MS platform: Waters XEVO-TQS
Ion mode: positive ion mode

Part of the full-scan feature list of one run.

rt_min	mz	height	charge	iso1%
1.82	88.151	1.4e6	-	-
1.82	72.204	1.4e6	-	-
1.82	149.312	1.3e6	-	-
1.82	132.661	1.3e6	-	-
1.82	96.989	1.3e6	-	-
1.82	112.168	9.6e5	-	-
1.84	110.631	2.3e6	-	-
1.84	104.034	2.1e6	-	-
1.84	110.567	2.0e6	-	-
1.84	133.301	2.0e6	-	-
1.84	131.764	2.0e6	-	-
1.84	195.676	1.9e6	-	-
1.84	83.604	1.6e6	-	-
1.84	177.489	1.3e6	-	-
1.84	87.767	1.3e6	-	-
1.84	133.365	1.2e6	-	-
1.85	131.700	1.9e6	-	-
1.85	199.134	1.8e6	-	-
1.85	177.425	1.7e6	-	-
1.85	131.636	1.7e6	-	-
1.85	84.693	1.5e6	-	-
1.85	72.268	1.4e6	-	-
1.85	109.990	1.2e6	-	-
1.85	173.775	1.2e6	-	-
1.87	174.159	2.4e6	-	-
1.87	55.681	1.9e6	-	-
1.87	294.802	1.6e6	-	-
1.87	131.188	1.5e6	-	-
1.87	97.246	1.5e6	-	-
1.87	80.722	1.4e6	-	-
1.87	294.866	1.3e6	-	-
1.87	82.836	1.2e6	-	-
1.89	82.964	1.9e6	-	-
1.89	56.321	1.9e6	-	-
1.89	132.021	1.8e6	-	-
1.89	90.905	1.7e6	-	-
1.89	81.042	1.7e6	-	-
1.89	218.729	1.5e6	-	-
1.89	161.031	9.6e5	-	-
1.90	131.893	2.7e6	-	-
